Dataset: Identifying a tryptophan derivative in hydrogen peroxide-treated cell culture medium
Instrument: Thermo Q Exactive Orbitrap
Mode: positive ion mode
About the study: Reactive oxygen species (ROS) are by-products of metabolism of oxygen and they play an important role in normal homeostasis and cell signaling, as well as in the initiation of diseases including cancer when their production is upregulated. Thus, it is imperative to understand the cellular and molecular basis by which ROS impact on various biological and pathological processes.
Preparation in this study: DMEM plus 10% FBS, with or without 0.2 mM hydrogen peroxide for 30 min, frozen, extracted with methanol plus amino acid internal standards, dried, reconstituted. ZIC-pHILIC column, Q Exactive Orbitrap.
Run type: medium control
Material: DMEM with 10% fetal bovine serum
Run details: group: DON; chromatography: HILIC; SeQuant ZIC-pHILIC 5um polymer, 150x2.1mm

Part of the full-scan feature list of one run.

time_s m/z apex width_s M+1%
653 300.128 4.2e4 11 -
655 302.070 4.2e5 20 -
655 85.029 3.2e5 18 -
655 84.058 2.6e5 12 -
655 378.115 2.1e5 11 -
655 301.073 9.1e4 17 -
655 239.138 8.6e4 29 -
655 139.050 7.4e4 23 -
655 200.007 6.8e4 15 -
655 130.036 5.8e4 10 -
655 209.986 5.5e4 16 -
655 82.053 4.6e4 11 -
655 196.006 4.3e4 12 -
655 419.314 4.3e4 18 -
655 150.058 3.9e4 11 -
656 230.095 4.2e5 12 10
656 158.128 4.1e5 8 -
656 94.046 1.8e5 12 -
656 116.118 1.7e5 9 -
656 145.049 1.6e5 19 -
656 167.091 1.3e5 5 -
656 167.033 1.3e5 12 -
656 212.038 1.2e5 21 -
656 90.040 1.2e5 11 -
656 156.984 1.0e5 14 -
656 91.037 7.9e4 11 -
656 111.069 7.0e4 14 -
656 163.060 6.5e4 12 -
656 168.076 5.3e4 11 -
656 131.081 4.4e4 9 -
656 330.138 4.3e4 12 -
656 400.097 4.2e4 9 -
658 95.061 4.0e5 15 6
658 244.078 2.4e5 23 -
658 241.095 1.6e5 12 -
658 220.081 1.5e5 12 -
658 212.149 1.2e5 12 -
658 239.088 9.0e4 11 -
658 160.096 6.0e4 14 -
658 306.029 5.9e4 20 -
658 271.114 4.6e4 6 -
658 202.070 4.4e4 11 -
658 309.993 4.3e4 10 -
658 120.095 4.2e4 14 -
659 89.068 3.1e5 12 -
659 93.045 3.0e5 12 -
659 386.145 2.9e5 12 15
659 117.076 2.2e5 11 -
659 102.072 1.7e5 12 -
659 100.056 1.3e5 11 -
659 111.055 1.1e5 20 -
659 296.020 1.0e5 10 -
659 307.996 1.0e5 5 -
659 280.042 8.1e4 8 -
659 219.026 7.6e4 16 -
659 518.137 7.3e4 8 -
659 80.948 7.1e4 12 -
659 182.032 6.4e4 11 -
659 135.088 6.3e4 11 -
659 292.019 6.2e4 8 -
659 190.049 6.2e4 16 -
659 294.016 4.9e4 11 -
659 190.107 4.0e4 18 -
659 106.087 4.0e4 12 -
659 378.159 3.9e4 8 -
661 383.115 3.2e5 12 15
661 155.970 3.1e5 8 -
661 307.025 2.5e5 22 -
661 164.972 2.4e5 8 -
661 156.182 1.7e5 10 -
661 156.184 1.4e5 6 -
661 117.082 1.2e5 12 -
661 233.076 1.1e5 10 -
661 165.204 1.0e5 6 -
661 88.076 1.0e5 25 -
661 200.066 7.2e4 16 -
661 118.066 6.7e4 12 -
661 214.098 6.3e4 18 -
661 241.027 5.8e4 6 -
661 165.164 5.5e4 9 -
661 407.074 5.2e4 16 -
661 194.084 4.9e4 16 -
663 260.073 4.8e5 13 7
663 148.105 4.7e5 7 -
663 391.100 4.1e5 12 -
663 290.084 2.9e5 11 -
663 104.071 2.9e5 16 -
663 272.109 2.1e5 11 -
663 435.056 1.6e5 8 -
663 110.050 1.4e5 14 -
663 165.202 1.4e5 11 -
663 281.029 1.3e5 8 -
663 419.079 1.2e5 8 -
663 269.099 1.1e5 8 -
663 390.104 1.1e5 11 -
663 118.056 1.0e5 14 -
663 412.112 9.4e4 9 -
663 294.205 7.3e4 15 -
663 189.123 7.3e4 8 -
663 86.061 7.2e4 31 -
663 187.126 7.0e4 9 -
663 421.076 6.0e4 7 -
663 294.091 5.5e4 10 -
663 182.080 5.4e4 14 -
663 166.094 5.2e4 12 -
663 437.054 4.5e4 6 -
663 141.051 4.4e4 9 -
663 172.152 4.0e4 9 -
664 184.045 1.7e5 8 -
664 188.139 1.4e5 22 -
664 335.093 1.3e5 8 -
664 112.087 1.2e5 24 -
664 200.022 7.5e4 8 -
664 110.093 5.7e4 11 -
664 194.032 5.3e4 11 -
664 263.077 5.3e4 9 -
664 250.091 4.9e4 9 -
666 203.222 2.3e5 27 -
666 280.091 2.0e5 20 -
666 350.105 2.0e5 6 -
666 300.644 1.6e5 30 -
666 125.082 7.8e4 20 -
666 209.077 6.1e4 14 -
666 124.041 5.4e4 13 -
666 140.002 5.2e4 9 -
667 174.075 2.1e5 9 -
667 297.129 1.1e5 14 -
667 366.083 1.1e5 8 -
667 181.028 1.0e5 7 -
668 234.076 4.3e5 17 -
668 110.027 2.5e5 14 -
668 170.015 1.5e5 12 -
668 125.038 9.9e4 20 -
670 151.089 4.5e5 14 -
670 153.028 4.1e5 14 -
670 192.037 3.2e5 12 -
670 333.085 2.4e5 12 -
670 85.029 2.3e5 16 -
670 169.058 1.9e5 12 -
670 154.097 1.6e5 5 -
670 101.071 1.3e5 14 -
670 339.090 1.3e5 12 -
670 147.044 1.2e5 15 -
672 148.138 4.5e5 12 -
672 147.855 4.0e5 12 -
672 317.108 3.4e5 12 -
672 480.151 3.1e5 9 -
672 147.942 2.8e5 15 -
672 211.069 2.8e5 9 -
672 147.575 2.5e5 11 -
672 134.063 2.3e5 12 -
672 176.093 2.0e5 17 -
672 152.126 1.8e5 14 -
672 172.114 1.5e5 12 -
672 148.050 1.5e5 15 -
672 170.095 1.4e5 10 -
672 112.040 1.3e5 15 -
672 365.104 1.1e5 9 -
672 148.112 1.1e5 13 -
672 82.066 9.6e4 15 -
672 214.045 9.5e4 8 -
672 291.639 9.3e4 20 -
672 102.087 9.2e4 11 -
672 147.953 8.9e4 12 -
672 95.013 8.1e4 9 -
672 326.107 7.7e4 9 -
672 268.072 7.6e4 6 -
673 464.174 2.6e5 9 -
673 148.290 2.5e5 17 -
673 192.062 2.5e5 11 -
673 226.050 2.1e5 12 -
673 131.102 2.1e5 11 -
673 148.573 2.0e5 9 -
673 339.102 1.5e5 12 -
673 414.162 1.3e5 9 -
673 131.156 1.2e5 12 -
673 130.942 9.8e4 12 -
673 461.618 9.0e4 19 -
673 148.569 8.3e4 13 -
673 130.635 6.5e4 10 -
673 69.813 6.4e4 29 -
673 321.140 5.7e4 9 -
675 130.024 5.3e5 11 12
675 130.965 4.8e5 20 -
675 359.160 4.4e5 13 -
675 151.090 3.4e5 15 -
675 80.050 1.9e5 16 -
675 227.046 1.9e5 11 -
675 147.579 1.4e5 15 -
675 85.085 1.4e5 12 -
675 129.969 1.2e5 15 -
675 303.142 1.2e5 8 -
675 147.108 1.2e5 12 -
675 84.999 1.2e5 15 -
675 100.112 8.1e4 28 -
675 111.056 7.5e4 14 -
675 180.044 7.4e4 18 -
675 69.812 4.3e4 15 -
676 126.068 1.1e5 9 -
676 108.058 8.4e4 15 -
678 353.120 4.9e5 8 -
678 163.132 1.6e5 24 -
678 120.044 1.5e5 13 -
678 246.180 1.2e5 8 -
678 101.108 1.1e5 14 -
679 331.069 2.2e5 7 -
679 149.089 1.7e5 7 -
679 133.841 7.2e4 20 -
681 148.028 5.0e5 8 -
681 149.024 4.1e5 8 -
681 151.070 3.6e5 12 -
681 331.138 2.9e5 8 -
681 175.071 1.5e5 8 -
681 154.039 1.2e5 7 -
681 288.074 1.2e5 11 -
681 166.086 7.8e4 19 -
683 153.071 3.2e5 11 -
683 107.066 2.6e5 12 -
683 441.175 1.1e5 13 -
683 133.060 9.7e4 11 -
683 128.018 7.6e4 9 -
684 183.983 5.2e5 14 -
684 184.254 4.5e5 9 -
684 184.114 4.0e5 7 -
684 171.076 3.6e5 12 -
684 412.112 2.8e5 14 -
684 184.043 2.8e5 16 -
684 297.587 2.8e5 16 -
684 353.107 2.5e5 15 -
684 184.034 1.9e5 18 -
684 184.247 1.9e5 19 -
684 354.104 1.8e5 12 -
684 184.040 1.4e5 20 -
684 184.011 1.3e5 13 -
684 279.254 1.3e5 15 -
684 461.623 1.3e5 30 -
684 353.433 9.1e4 20 -
684 88.356 8.9e4 29 -
684 115.404 8.3e4 28 -
686 148.093 4.3e5 7 -
686 183.383 4.0e5 10 -
686 183.771 3.9e5 15 58
686 140.010 2.7e5 14 -
686 551.207 2.1e5 9 -
686 628.317 1.5e5 21 -
686 904.782 1.3e5 27 -
686 133.842 1.3e5 10 -
686 183.846 1.2e5 11 -
686 226.194 1.1e5 31 -
686 348.153 1.1e5 19 -
686 448.216 9.2e4 39 -
687 378.123 4.2e5 13 29
687 572.187 1.6e5 10 -
687 469.655 1.6e5 14 -
687 477.645 1.6e5 9 -
687 115.405 1.1e5 20 -
687 183.575 1.1e5 14 -
687 628.330 1.0e5 18 -
687 100.530 9.8e4 32 -
687 736.300 8.6e4 21 -
687 88.357 6.8e4 25 -
687 78.268 6.3e4 26 -
688 183.891 4.3e5 16 27
688 166.026 4.1e5 18 -
688 184.374 3.8e5 14 -
688 184.036 2.7e5 10 -
688 183.389 2.6e5 16 -
688 286.590 2.5e5 13 -
688 184.761 2.4e5 16 -
688 265.079 2.3e5 17 -
688 183.905 2.2e5 13 -
688 207.058 2.0e5 23 -
688 366.023 1.7e5 14 -
688 396.163 1.6e5 12 -
688 578.226 1.6e5 11 -
688 294.579 1.6e5 14 -
688 307.574 1.6e5 15 -
688 262.127 1.5e5 24 -
688 353.427 1.3e5 26 -
688 184.002 1.2e5 14 -
688 281.056 8.4e4 14 -
688 124.041 8.2e4 12 -
690 104.107 5.0e5 16 -
690 184.766 3.7e5 12 -
690 367.012 3.6e5 16 -
690 449.087 2.7e5 12 -
690 87.045 2.6e5 10 -
690 592.160 1.7e5 10 -
690 100.076 9.1e4 18 -
691 184.255 2.9e5 11 -
691 386.112 1.9e5 13 -
691 336.576 1.5e5 18 -
691 120.102 1.5e5 11 -
693 203.113 4.3e5 12 -
693 157.080 2.4e5 13 -
693 86.061 2.3e5 14 -
693 345.105 1.8e5 13 -
693 417.111 1.7e5 11 -
693 261.973 1.5e5 18 -
693 487.072 1.4e5 20 -
693 743.143 7.5e4 14 -
694 340.027 3.1e5 22 -
694 222.028 3.1e5 29 -
694 339.142 1.2e5 20 -
694 505.083 9.9e4 6 -
695 284.032 2.9e5 22 -
695 183.939 2.2e5 22 -
695 88.076 1.1e5 17 -
697 274.068 1.5e5 14 -
697 202.977 8.5e4 7 -
697 904.774 6.4e4 9 -
697 195.123 6.2e4 7 -
697 91.030 3.9e4 14 -
698 77.028 9.5e4 10 -
698 121.045 9.3e4 12 -
698 183.997 4.3e4 6 -
699 98.985 4.9e5 8 -
699 92.047 4.0e5 23 -
699 344.102 1.2e5 9 -
699 162.984 9.1e4 19 -
699 138.058 9.0e4 9 -
699 227.113 7.9e4 11 -
699 138.052 7.4e4 10 -
699 276.143 6.4e4 23 -
699 116.034 6.4e4 11 -
699 473.137 6.4e4 10 -
699 75.021 6.1e4 7 -
699 161.037 5.5e4 11 -
701 76.052 2.0e5 6 -
701 335.063 1.7e5 14 -
701 423.074 1.4e5 13 -
701 76.028 1.4e5 10 -
701 339.092 5.2e4 6 -
702 184.255 1.0e5 14 -
702 443.092 8.4e4 14 -
702 461.620 4.2e4 21 -
704 421.110 3.3e5 10 -
704 198.052 2.5e5 14 -
704 175.107 2.1e5 12 -
704 431.118 1.7e5 10 -
704 180.061 1.7e5 14 -
704 111.075 8.7e4 5 -
704 453.100 8.6e4 7 -
704 318.129 6.9e4 38 -
704 254.018 6.4e4 11 -
704 320.036 6.4e4 11 -
704 219.097 6.3e4 15 -
704 378.068 6.0e4 9 -
704 310.112 5.1e4 13 -
704 214.067 4.9e4 8 -
704 595.722 4.2e4 11 -
704 313.576 4.0e4 11 -
705 173.021 2.4e5 14 -
705 117.066 1.8e5 11 -
705 195.002 1.1e5 9 -
705 302.123 8.7e4 9 -
705 172.073 8.0e4 15 -
705 72.056 7.7e4 14 -
705 217.060 7.6e4 10 -
705 294.040 5.9e4 15 -
705 119.082 5.3e4 12 -
705 122.097 4.8e4 13 -
705 327.140 4.4e4 44 -
705 408.233 4.2e4 9 -
705 304.247 4.0e4 32 -
706 329.148 3.9e5 14 13
706 101.035 1.9e5 14 -
706 163.132 9.6e4 22 -
706 427.150 9.2e4 10 -
706 276.166 7.3e4 12 -
706 260.052 4.3e4 12 -
708 106.071 1.6e5 6 -
708 331.110 1.6e5 11 -
708 260.026 9.8e4 9 -
708 150.013 9.2e4 21 -
708 212.038 9.2e4 18 -
708 109.054 5.6e4 5 -
708 166.107 5.5e4 15 -
708 330.145 4.2e4 11 -
708 359.051 4.1e4 5 -
709 309.128 1.7e5 14 28
709 156.041 1.5e5 17 -
709 165.049 1.0e5 26 -
709 100.051 9.8e4 14 -
709 170.055 7.1e4 15 -
709 479.245 4.3e4 12 -
710 183.983 7.4e4 5 -
710 110.036 7.2e4 14 -
710 233.061 4.9e4 8 -
710 342.110 3.9e4 7 -
712 128.032 9.3e4 11 -
712 157.074 9.1e4 45 -
712 294.205 8.0e4 387 -
712 489.113 4.7e4 15 -
712 220.081 4.1e4 22 -
713 106.070 3.1e5 14 -
713 164.085 2.8e5 64 -
713 118.039 2.1e5 7 -
713 106.031 1.9e5 6 -
713 156.111 1.5e5 22 -
